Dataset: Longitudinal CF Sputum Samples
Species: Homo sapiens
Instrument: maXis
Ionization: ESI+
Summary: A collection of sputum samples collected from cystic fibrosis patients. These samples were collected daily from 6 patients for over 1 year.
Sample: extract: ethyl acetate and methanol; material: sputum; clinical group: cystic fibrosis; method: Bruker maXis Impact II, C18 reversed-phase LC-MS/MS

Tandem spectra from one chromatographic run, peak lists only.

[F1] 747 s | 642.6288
• peak(89.0581, 11)
• peak(153.0514, 16)
• peak(163.0718, 11)
• peak(193.0538, 10)
• peak(193.1223, 10)
• peak(325.1677, 15)
• peak(335.3400, 25)
• peak(369.1901, 13)
• peak(640.6159, 22)
• peak(642.6232, 100)

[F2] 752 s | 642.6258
• peak(179.0808, 10)
• peak(181.0777, 7)
• peak(197.0794, 16)
• peak(283.2617, 9)
• peak(308.3022, 8)
• peak(335.1894, 8)
• peak(335.3414, 14)
• peak(336.2000, 8)
• peak(640.6037, 11)
• peak(642.6265, 100)

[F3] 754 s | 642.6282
• peak(125.0580, 10)
• peak(195.0952, 14)
• peak(209.0786, 14)
• peak(237.1093, 17)
• peak(279.1605, 11)
• peak(283.2576, 18)
• peak(297.1608, 17)
• peak(335.3408, 43)
• peak(640.6070, 13)
• peak(642.6233, 100)

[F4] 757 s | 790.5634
• peak(146.9821, 6)
• peak(164.0063, 4)
• peak(184.0725, 100)
• peak(185.0766, 8)
• peak(603.5383, 5)
• peak(605.5499, 8)
• peak(731.4935, 11)
• peak(732.5020, 7)
• peak(735.5309, 10)
• peak(790.5732, 10)

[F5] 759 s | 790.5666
• peak(146.9804, 7)
• peak(184.0731, 100)
• peak(185.0772, 13)
• peak(605.5530, 6)
• peak(731.4878, 8)
• peak(733.5067, 7)
• peak(735.5206, 15)
• peak(786.6070, 7)
• peak(787.6037, 6)
• peak(790.5675, 16)

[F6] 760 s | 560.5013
• peak(97.0665, 12)
• peak(113.0693, 13)
• peak(121.0668, 10)
• peak(123.0443, 39)
• peak(123.0834, 11)
• peak(133.0332, 11)
• peak(137.0434, 11)
• peak(295.1237, 11)
• peak(558.4675, 12)
• peak(560.5043, 100)

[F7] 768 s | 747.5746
• peak(95.0875, 5)
• peak(164.0086, 14)
• peak(184.0730, 100)
• peak(185.0795, 9)
• peak(361.2717, 10)
• peak(605.5439, 27)
• peak(606.5013, 5)
• peak(606.5555, 13)
• peak(703.4802, 9)
• peak(707.5040, 9)

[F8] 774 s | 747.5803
• peak(164.0071, 10)
• peak(184.0725, 100)
• peak(185.0806, 5)
• peak(361.2723, 6)
• peak(603.5267, 5)
• peak(605.5481, 34)
• peak(606.5568, 15)
• peak(609.5233, 6)
• peak(703.4612, 6)
• peak(707.5001, 8)

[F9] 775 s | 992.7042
• peak(306.2143, 9)
• peak(329.1434, 10)
• peak(578.3175, 8)
• peak(623.3411, 8)
• peak(666.6505, 8)
• peak(795.6028, 15)
• peak(831.5437, 8)
• peak(989.3410, 8)
• peak(990.7137, 8)
• peak(992.6991, 100)

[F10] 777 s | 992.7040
• peak(361.2002, 10)
• peak(429.2820, 8)
• peak(596.2766, 9)
• peak(677.2314, 7)
• peak(747.4893, 8)
• peak(748.5231, 6)
• peak(804.5415, 16)
• peak(822.6252, 6)
• peak(924.4628, 6)
• peak(992.7053, 100)

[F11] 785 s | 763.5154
• peak(101.0719, 24)
• peak(146.9828, 10)
• peak(164.0072, 9)
• peak(184.0728, 100)
• peak(185.0757, 10)
• peak(625.5212, 6)
• peak(705.4810, 12)
• peak(706.4762, 6)
• peak(707.4902, 4)
• peak(760.5908, 5)

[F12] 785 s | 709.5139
• peak(184.0724, 46)
• peak(495.2631, 57)
• peak(496.2654, 27)
• peak(551.3262, 89)
• peak(552.3370, 27)
• peak(553.3334, 10)
• peak(607.3884, 100)
• peak(608.3978, 37)
• peak(663.4513, 97)
• peak(664.4536, 41)

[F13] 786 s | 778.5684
• peak(164.0088, 14)
• peak(184.0732, 100)
• peak(361.2731, 13)
• peak(387.2865, 15)
• peak(389.3021, 8)
• peak(607.3885, 11)
• peak(663.4581, 9)
• peak(732.5022, 8)
• peak(733.5154, 9)
• peak(776.5579, 11)

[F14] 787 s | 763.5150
• peak(101.0710, 29)
• peak(146.9851, 3)
• peak(184.0728, 100)
• peak(185.0751, 8)
• peak(186.0762, 3)
• peak(627.5318, 4)
• peak(705.4836, 8)
• peak(706.4843, 4)
• peak(760.5853, 7)
• peak(761.5915, 3)

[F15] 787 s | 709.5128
• peak(184.0725, 42)
• peak(495.2647, 62)
• peak(496.2691, 28)
• peak(551.3261, 90)
• peak(552.3312, 42)
• peak(607.3898, 100)
• peak(608.3919, 44)
• peak(663.4517, 83)
• peak(664.4561, 41)
• peak(665.4562, 18)

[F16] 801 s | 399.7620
• peak(107.0856, 8)
• peak(184.0736, 100)
• peak(185.0706, 8)
• peak(237.9888, 8)
• peak(251.1272, 7)
• peak(256.0022, 79)
• peak(264.2689, 27)
• peak(274.0156, 20)
• peak(370.2478, 17)
• peak(379.2478, 20)

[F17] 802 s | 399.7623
• peak(95.0864, 19)
• peak(184.0734, 100)
• peak(214.9411, 16)
• peak(237.9870, 23)
• peak(256.0020, 96)
• peak(264.2664, 25)
• peak(274.0132, 27)
• peak(370.2444, 49)
• peak(379.2486, 30)
• peak(388.2546, 16)

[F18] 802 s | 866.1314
• peak(366.1428, 16)
• peak(520.5066, 58)
• peak(521.5193, 32)
• peak(540.5381, 22)
• peak(603.5309, 100)
• peak(604.5389, 35)
• peak(605.5486, 78)
• peak(606.5475, 30)
• peak(845.6166, 15)
• peak(866.1303, 59)

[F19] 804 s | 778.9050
• peak(184.0744, 78)
• peak(361.2730, 50)
• peak(387.2871, 29)
• peak(389.3031, 40)
• peak(392.2909, 23)
• peak(633.3546, 71)
• peak(633.8563, 100)
• peak(634.3583, 22)
• peak(639.5706, 25)
• peak(776.6416, 23)

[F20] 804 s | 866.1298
• peak(184.0705, 22)
• peak(520.5060, 100)
• peak(521.5067, 27)
• peak(540.5291, 24)
• peak(603.5326, 78)
• peak(604.5303, 34)
• peak(605.5423, 81)
• peak(606.5500, 57)
• peak(844.6198, 26)
• peak(866.1271, 64)

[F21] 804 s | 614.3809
• peak(138.0538, 100)
• peak(168.0645, 27)
• peak(186.0722, 21)
• peak(204.0876, 40)
• peak(264.2686, 100)
• peak(366.1271, 32)
• peak(502.4934, 17)
• peak(520.5058, 29)
• peak(521.4981, 17)
• peak(522.5244, 24)

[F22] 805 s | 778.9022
• peak(184.0735, 95)
• peak(361.2708, 50)
• peak(387.2883, 31)
• peak(389.3000, 51)
• peak(392.2909, 39)
• peak(418.3083, 18)
• peak(633.3524, 100)
• peak(633.8574, 74)
• peak(634.3558, 41)
• peak(639.5678, 24)

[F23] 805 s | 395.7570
• peak(154.9395, 17)
• peak(184.0750, 28)
• peak(293.1742, 16)
• peak(309.1580, 19)
• peak(313.2020, 24)
• peak(331.2197, 15)
• peak(343.1923, 100)
• peak(345.2171, 13)
• peak(361.2083, 26)
• peak(363.2141, 13)

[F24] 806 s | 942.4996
• peak(204.0866, 25)
• peak(274.0917, 25)
• peak(292.0992, 21)
• peak(366.1386, 100)
• peak(367.1413, 18)
• peak(520.5070, 42)
• peak(538.5190, 17)
• peak(602.5897, 21)
• peak(657.2347, 46)
• peak(731.2750, 16)

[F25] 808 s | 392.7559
• peak(184.0679, 23)
• peak(216.9752, 36)
• peak(264.2635, 24)
• peak(309.1534, 25)
• peak(327.1595, 22)
• peak(343.1909, 29)
• peak(362.2615, 43)
• peak(362.7542, 40)
• peak(369.2032, 22)
• peak(371.2627, 100)

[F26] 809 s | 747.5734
• peak(184.0734, 30)
• peak(361.2728, 16)
• peak(603.5330, 10)
• peak(605.5483, 100)
• peak(606.5506, 55)
• peak(607.5533, 14)
• peak(719.5467, 22)
• peak(719.7242, 7)
• peak(719.8791, 14)
• peak(744.5842, 8)

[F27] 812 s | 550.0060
• peak(95.0094, 37)
• peak(113.9651, 39)
• peak(115.9613, 51)
• peak(133.9693, 98)
• peak(151.9751, 45)
• peak(184.9485, 45)
• peak(264.2634, 35)
• peak(508.9820, 87)
• peak(526.9896, 100)
• peak(536.9847, 40)

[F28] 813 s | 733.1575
• peak(86.0994, 9)
• peak(120.0794, 13)
• peak(184.0725, 100)
• peak(338.2732, 9)
• peak(339.2862, 22)
• peak(340.2943, 9)
• peak(392.2979, 10)
• peak(589.5595, 11)
• peak(590.5579, 9)
• peak(591.5662, 9)

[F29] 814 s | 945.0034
• peak(184.0765, 24)
• peak(366.1381, 100)
• peak(429.8708, 20)
• peak(605.5664, 28)
• peak(628.5452, 26)
• peak(657.2349, 48)
• peak(688.6321, 18)
• peak(719.4189, 19)
• peak(943.4935, 30)
• peak(944.9962, 70)

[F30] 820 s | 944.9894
• peak(235.1174, 38)
• peak(361.2737, 38)
• peak(366.1411, 57)
• peak(405.9091, 38)
• peak(614.4654, 38)
• peak(664.3415, 45)
• peak(734.4532, 45)
• peak(757.7123, 52)
• peak(823.2741, 40)
• peak(944.9948, 100)
